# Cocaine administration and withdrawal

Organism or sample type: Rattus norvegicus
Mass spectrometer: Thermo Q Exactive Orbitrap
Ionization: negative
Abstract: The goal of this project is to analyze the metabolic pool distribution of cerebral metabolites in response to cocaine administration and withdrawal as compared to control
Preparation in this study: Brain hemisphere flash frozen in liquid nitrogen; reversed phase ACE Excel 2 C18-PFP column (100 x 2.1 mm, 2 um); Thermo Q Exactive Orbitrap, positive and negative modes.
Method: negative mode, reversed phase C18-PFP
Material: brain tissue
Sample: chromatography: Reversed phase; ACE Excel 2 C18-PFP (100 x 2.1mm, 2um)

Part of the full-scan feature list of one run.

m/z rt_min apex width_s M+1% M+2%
891.5 5.76 2.2e4 2 - -
683.6 5.76 1.3e4 5 - -
356.4 5.76 1.3e4 3 - -
405.5 5.76 1.2e4 4 - -
552.5 5.76 1.1e4 10 - -
939.1 5.76 1.0e4 3 - -
348.4 5.76 9.8e3 10 - -
710.2 5.76 9.8e3 4 - -
915.8 5.76 7.6e3 3 - -
957.4 5.76 6.6e3 2 - -
189.0 5.76 6.5e3 4 - -
749.9 5.76 5.7e3 4 - -
312.5 5.76 5.5e3 3 - -
564.6 5.77 2.8e4 10 53 -
316.2 5.77 2.5e4 3 - -
930.4 5.77 2.5e4 3 - -
663.8 5.77 2.3e4 2 - -
592.7 5.77 1.9e4 7 - -
421.4 5.77 1.8e4 8 - -
677.8 5.77 1.8e4 2 - -
383.3 5.77 1.4e4 3 - -
524.5 5.77 1.3e4 3 - -
420.0 5.77 1.3e4 2 - -
491.4 5.77 9.9e3 2 - -
693.1 5.77 8.3e3 3 - -
750.8 5.77 8.3e3 5 - -
387.3 5.77 8.1e3 3 - -
640.5 5.77 8.0e3 3 - -
558.3 5.77 7.6e3 3 - -
722.2 5.77 7.3e3 2 - -
328.3 5.77 7.2e3 2 - -
911.7 5.77 6.8e3 5 - -
982.5 5.77 6.5e3 8 - -
969.7 5.77 6.5e3 6 - -
314.2 5.78 3.4e4 5 - -
773.6 5.78 2.9e4 8 - -
492.4 5.78 1.9e4 2 - -
848.3 5.78 1.6e4 11 - -
986.1 5.78 1.4e4 3 - -
502.6 5.78 1.3e4 2 - -
944.2 5.78 1.3e4 12 - -
493.5 5.78 1.2e4 5 - -
841.5 5.78 1.0e4 7 - -
652.8 5.78 9.7e3 4 - -
681.3 5.78 9.3e3 2 - -
781.4 5.78 9.3e3 2 - -
422.5 5.78 9.0e3 4 - -
707.1 5.78 8.1e3 4 - -
640.9 5.78 6.4e3 5 - -
938.7 5.78 6.1e3 3 - -
427.5 5.78 5.6e3 4 - -
575.7 5.78 5.4e3 4 - -
627.6 5.78 3.4e4 4 60 -
418.4 5.78 3.4e4 3 - -
643.4 5.78 3.0e4 2 38 -
902.2 5.78 2.6e4 3 - -
676.7 5.78 2.5e4 11 - -
949.8 5.78 2.4e4 12 - -
658.6 5.78 2.4e4 5 - -
536.5 5.78 2.2e4 7 - -
732.7 5.78 2.0e4 2 - -
323.4 5.78 1.5e4 3 - -
239.3 5.78 1.3e4 3 - -
474.6 5.78 1.1e4 3 - -
905.5 5.78 9.7e3 5 71 -
946.3 5.78 9.4e3 5 - -
948.5 5.78 9.2e3 5 - -
437.6 5.78 8.9e3 4 - -
908.3 5.78 8.1e3 6 - -
590.6 5.78 7.9e3 3 - -
503.5 5.78 7.5e3 3 - -
324.5 5.78 7.5e3 2 - -
607.5 5.78 7.0e3 4 - -
854.4 5.78 6.5e3 8 - -
921.3 5.78 6.2e3 3 - -
929.0 5.79 3.6e4 9 - -
789.5 5.79 3.1e4 10 - -
518.5 5.79 2.4e4 12 - -
918.3 5.79 2.4e4 4 - -
501.4 5.79 2.0e4 4 - -
866.3 5.79 1.8e4 6 - -
915.3 5.79 1.7e4 5 - -
942.3 5.79 1.4e4 7 - -
939.9 5.79 1.3e4 10 - -
964.0 5.79 1.2e4 4 - -
998.5 5.79 1.1e4 2 66 -
664.9 5.79 1.1e4 7 - -
441.3 5.79 1.0e4 6 - -
905.9 5.79 1.0e4 5 67 -
884.8 5.79 8.1e3 8 - -
229.2 5.79 7.9e3 6 - -
824.5 5.79 7.6e3 2 - -
620.1 5.79 7.4e3 9 - -
183.2 5.79 7.0e3 11 - -
637.0 5.79 2.4e4 11 - -
373.4 5.79 1.9e4 2 - -
643.7 5.79 1.9e4 4 60 -
917.4 5.79 1.9e4 4 - -
475.5 5.79 1.8e4 8 - -
638.3 5.79 1.3e4 2 - -
609.3 5.79 1.2e4 4 - -
941.7 5.79 1.1e4 7 - -
465.5 5.79 1.1e4 5 - -
933.2 5.79 1.1e4 6 - -
912.3 5.79 9.5e3 2 - -
945.3 5.79 9.1e3 3 - -
768.5 5.79 9.1e3 9 - -
709.5 5.79 9.0e3 2 - -
729.5 5.79 8.9e3 8 - -
257.3 5.79 8.1e3 6 - -
987.0 5.79 8.0e3 4 - -
911.2 5.79 8.0e3 4 - -
525.6 5.79 7.5e3 7 - -
361.5 5.79 7.4e3 9 - -
813.2 5.79 5.6e3 2 - -
661.8 5.80 2.5e4 2 - -
950.2 5.80 2.2e4 3 58 -
673.0 5.80 1.6e4 3 - -
339.4 5.80 1.4e4 6 - -
901.2 5.80 1.4e4 2 - -
872.6 5.80 1.3e4 3 - -
566.7 5.80 1.1e4 9 - -
804.2 5.80 1.1e4 2 - -
697.5 5.80 1.1e4 7 - -
887.4 5.80 8.2e3 4 - -
680.0 5.80 8.0e3 3 - -
691.7 5.80 8.0e3 5 - -
411.4 5.80 6.9e3 8 - -
547.7 5.80 5.8e3 4 - -
203.1 5.80 5.5e3 5 - -
656.5 5.81 1.8e4 12 - -
519.5 5.81 1.4e4 9 - -
920.5 5.81 1.4e4 6 - -
838.7 5.81 1.2e4 8 - -
701.6 5.81 1.2e4 12 - -
410.4 5.81 1.2e4 11 - -
763.6 5.81 1.1e4 11 - -
926.0 5.81 1.1e4 3 - -
783.5 5.81 8.8e3 3 - -
668.9 5.81 8.7e3 5 - -
368.6 5.81 8.7e3 4 - -
507.6 5.81 8.4e3 5 - -
989.5 5.81 6.2e3 7 - -
506.4 5.81 6.0e3 4 - -
890.3 5.81 3.0e4 7 - -
291.3 5.81 2.6e4 3 28 -
273.2 5.81 2.2e4 3 - -
567.5 5.81 1.5e4 3 - -
630.5 5.81 1.4e4 5 - -
448.5 5.81 1.3e4 15 - -
625.1 5.81 1.2e4 4 - -
990.0 5.81 1.2e4 3 - -
947.7 5.81 9.9e3 2 - -
523.4 5.81 9.6e3 7 - -
976.0 5.81 9.4e3 3 - -
838.0 5.81 9.3e3 3 - -
797.4 5.81 7.5e3 6 - -
591.5 5.81 7.2e3 6 - -
582.6 5.81 7.2e3 6 - -
455.5 5.81 6.1e3 2 - -
379.4 5.81 5.9e3 3 - -
639.7 5.81 5.6e3 3 - -
397.2 5.82 1.8e4 4 - -
443.4 5.82 1.8e4 3 - -
952.2 5.82 1.8e4 5 74 -
227.2 5.82 1.7e4 13 - -
871.1 5.82 1.5e4 6 - -
703.5 5.82 1.4e4 9 - -
973.5 5.82 1.3e4 5 - -
398.2 5.82 1.3e4 4 - -
595.3 5.82 1.2e4 5 - -
372.7 5.82 1.1e4 6 - -
722.7 5.82 9.3e3 3 - -
955.2 5.82 8.8e3 8 - -
705.6 5.82 7.6e3 9 - -
231.2 5.82 7.2e3 16 - -
223.2 5.82 6.9e3 8 - -
675.7 5.83 3.5e4 12 - -
682.7 5.83 2.0e4 12 - -
609.0 5.83 1.7e4 4 - -
353.4 5.83 1.5e4 6 - -
898.4 5.83 1.3e4 3 - -
700.7 5.83 1.1e4 8 - -
782.1 5.83 1.0e4 3 - -
429.2 5.83 1.0e4 3 - -
744.5 5.83 9.7e3 3 - -
871.8 5.83 9.6e3 6 - -
816.7 5.83 8.2e3 7 - -
623.1 5.83 8.0e3 10 - -
995.9 5.83 7.9e3 8 - -
750.4 5.83 7.6e3 2 - -
995.0 5.83 7.1e3 5 - -
985.6 5.83 6.0e3 3 - -
806.3 5.84 2.0e4 4 - -
940.4 5.84 1.8e4 5 - -
780.8 5.84 1.8e4 2 - -
864.7 5.84 1.7e4 5 - -
629.5 5.84 1.7e4 9 - -
655.4 5.84 1.6e4 9 - -
917.6 5.84 1.5e4 4 - -
867.3 5.84 1.3e4 4 - -
360.5 5.84 1.1e4 6 - -
382.5 5.84 1.0e4 4 - -
842.4 5.84 8.3e3 6 - -
803.8 5.84 7.9e3 4 80 -
487.4 5.84 7.6e3 5 - -
970.7 5.84 7.6e3 4 - -
982.4 5.84 7.1e3 4 - -
778.8 5.84 6.9e3 2 - -
550.7 5.84 6.7e3 3 - -
485.2 5.84 6.1e3 3 - -
896.3 5.84 1.7e4 5 66 -
608.5 5.84 1.6e4 7 - -
865.3 5.84 1.6e4 8 - -
341.3 5.84 1.3e4 3 - -
925.2 5.84 1.2e4 5 - -
916.4 5.84 1.2e4 5 - -
829.6 5.84 1.1e4 7 - -
917.1 5.84 1.0e4 5 - -
963.2 5.84 9.9e3 5 - -
992.1 5.84 9.4e3 3 - -
919.3 5.84 9.2e3 14 - -
906.3 5.84 9.0e3 3 - -
811.9 5.84 6.1e3 3 - -
197.1 5.84 5.4e3 7 - -
399.1 5.85 2.4e4 5 - -
786.4 5.85 1.9e4 8 57 -
788.4 5.85 1.8e4 2 - -
913.1 5.85 1.7e4 6 - -
866.8 5.85 1.5e4 5 - -
603.1 5.85 1.2e4 9 - -
599.5 5.85 1.2e4 4 - -
824.9 5.85 1.1e4 2 - -
728.7 5.85 1.1e4 8 - -
293.3 5.85 1.0e4 11 - -
606.7 5.85 1.0e4 4 - -
803.5 5.85 1.0e4 4 - -
667.0 5.85 8.5e3 9 - -
893.6 5.85 8.2e3 3 - -
957.2 5.85 7.9e3 5 - -
681.0 5.85 7.0e3 3 - -
998.5 5.85 6.6e3 4 - -
937.0 5.85 6.2e3 4 - -
436.6 5.85 6.2e3 6 - -
433.4 5.86 2.8e4 5 - -
878.5 5.86 2.0e4 8 - -
914.2 5.86 1.9e4 8 - -
871.4 5.86 1.7e4 5 - -
828.1 5.86 1.6e4 3 - -
922.6 5.86 1.4e4 2 - -
672.1 5.86 1.2e4 5 - -
990.5 5.86 1.1e4 4 - -
708.7 5.86 1.1e4 7 - -
185.0 5.86 1.1e4 12 - -
886.1 5.86 1.1e4 5 - -
934.5 5.86 9.4e3 12 - -
971.7 5.86 8.5e3 4 - -
983.5 5.86 6.8e3 5 - -
849.2 5.86 5.9e3 8 - -
468.4 5.86 5.7e3 2 - -
949.8 5.86 3.2e4 14 78 -
654.5 5.86 2.9e4 9 - -
400.0 5.86 2.6e4 2 - -
658.5 5.86 2.5e4 4 - -
671.0 5.86 1.6e4 14 - -
356.1 5.86 1.5e4 4 - -
326.6 5.86 1.4e4 8 - -
434.4 5.86 1.4e4 8 - -
958.0 5.86 1.3e4 4 - -
822.0 5.86 1.1e4 7 - -
967.0 5.86 1.1e4 10 81 -
609.5 5.86 1.0e4 4 - -
907.9 5.86 9.5e3 5 - -
986.1 5.86 9.0e3 6 - -
690.7 5.86 8.1e3 16 - -
428.7 5.86 7.1e3 5 - -
504.6 5.86 6.9e3 3 - -
952.6 5.86 6.7e3 4 - -
635.9 5.87 3.0e4 9 - -
894.1 5.87 2.6e4 12 - -
414.9 5.87 1.8e4 2 - -
684.0 5.87 1.7e4 5 - -
786.0 5.87 1.5e4 2 - -
835.5 5.87 1.1e4 2 - -
961.0 5.87 9.8e3 4 - -
101.0 5.87 9.7e3 12 - -
476.5 5.87 9.0e3 7 - -
679.7 5.87 8.5e3 4 - -
885.7 5.87 8.5e3 4 - -
167.0 5.87 8.4e3 10 - -
711.2 5.87 8.0e3 4 - -
992.5 5.87 7.6e3 2 - -
730.6 5.87 7.5e3 6 - -
619.8 5.87 6.9e3 4 - -
611.4 5.87 6.5e3 9 - -
662.8 5.88 3.7e4 8 - -
673.6 5.88 3.5e4 10 - -
930.1 5.88 2.6e4 25 - -
938.6 5.88 1.7e4 6 - -
900.5 5.88 1.4e4 4 - -
839.8 5.88 1.3e4 8 - -
671.5 5.88 1.2e4 5 - -
883.6 5.88 1.2e4 4 - -
861.9 5.88 1.2e4 5 - -
764.7 5.88 1.2e4 6 - -
720.5 5.88 1.1e4 3 - -
228.3 5.88 8.9e3 3 - -
757.6 5.88 8.8e3 8 - -
804.5 5.88 8.6e3 4 - -
555.6 5.88 8.3e3 5 - -
249.2 5.88 8.1e3 9 - -
653.3 5.89 2.7e4 15 - -
904.7 5.89 2.4e4 3 38 -
865.6 5.89 2.4e4 9 - -
889.4 5.89 2.0e4 12 - -
892.8 5.89 1.5e4 4 - -
369.4 5.89 1.5e4 5 - -
129.0 5.89 1.3e4 23 - -
980.0 5.89 1.2e4 2 - -
997.9 5.89 1.1e4 5 - -
964.2 5.89 1.1e4 5 - -
752.4 5.89 1.0e4 6 - -
977.4 5.89 9.9e3 3 - -
644.1 5.89 9.8e3 2 - -
981.3 5.89 9.1e3 2 - -
821.1 5.89 8.5e3 5 - -
850.3 5.89 7.6e3 2 - -
324.5 5.89 6.6e3 3 - -
580.8 5.89 6.2e3 3 - -
762.6 5.89 1.6e4 11 - -
954.3 5.89 1.6e4 2 - -
959.3 5.89 1.5e4 7 - -
596.4 5.89 1.4e4 3 48 -
583.1 5.89 1.4e4 2 55 -
795.6 5.89 1.3e4 4 - -
683.7 5.89 1.3e4 5 - -
733.8 5.89 1.3e4 7 - -
466.4 5.89 1.3e4 5 - -
352.4 5.89 1.2e4 5 - -
823.5 5.89 1.0e4 2 - -
585.4 5.89 8.8e3 4 - -
872.5 5.89 8.1e3 3 - -
702.5 5.89 7.7e3 4 - -
606.5 5.89 7.0e3 5 - -
736.5 5.89 6.8e3 7 - -
243.3 5.89 5.8e3 5 - -
368.4 5.90 2.7e4 4 - -
624.9 5.90 1.9e4 3 - -
924.2 5.90 1.7e4 11 - -
884.9 5.90 1.6e4 5 - -
581.7 5.90 1.6e4 3 - -
956.5 5.90 1.5e4 6 - -
681.5 5.90 1.2e4 5 - -
390.5 5.90 8.6e3 5 - -
521.6 5.90 6.5e3 12 - -
691.3 5.90 5.8e3 8 - -
742.7 5.90 5.8e3 4 - -
381.5 5.90 5.3e3 2 - -
863.0 5.91 3.6e4 5 80 -
625.3 5.91 3.2e4 18 - -
894.4 5.91 2.2e4 4 - -
354.8 5.91 2.0e4 11 - -
582.1 5.91 1.9e4 3 - -
957.6 5.91 1.5e4 2 - -
912.7 5.91 1.4e4 2 - -
948.3 5.91 1.2e4 6 - -
707.5 5.91 1.1e4 4 - -
394.3 5.91 9.4e3 4 - -
610.9 5.91 8.2e3 5 - -
756.7 5.91 8.1e3 6 - -
983.8 5.91 7.5e3 6 - -
747.7 5.91 7.1e3 5 - -
783.2 5.91 7.1e3 5 - -
920.8 5.91 6.7e3 2 - -
970.2 5.91 6.1e3 7 - -
573.4 5.91 5.5e3 3 - -
965.4 5.91 2.3e4 6 - -
866.2 5.91 2.0e4 2 - -
382.3 5.91 1.8e4 2 - -
946.9 5.91 1.8e4 2 - -
921.8 5.91 9.3e3 3 - -
740.6 5.91 9.0e3 4 - -
972.2 5.91 8.7e3 3 - -
340.4 5.91 7.0e3 4 - -
407.4 5.91 6.7e3 7 - -
753.5 5.91 6.3e3 7 - -
761.6 5.92 2.9e4 8 - -
429.4 5.92 2.7e4 8 36 -
978.0 5.92 2.1e4 5 - -
404.4 5.92 2.0e4 15 - -
637.7 5.92 1.5e4 5 - -
732.6 5.92 1.5e4 9 - -
336.5 5.92 1.4e4 3 - -
670.8 5.92 1.3e4 3 - -
629.3 5.92 1.2e4 8 - -
910.2 5.92 9.0e3 9 - -
897.3 5.92 8.6e3 5 - -
945.0 5.92 8.5e3 6 - -
435.3 5.92 8.4e3 2 - -
578.4 5.92 7.6e3 8 - -
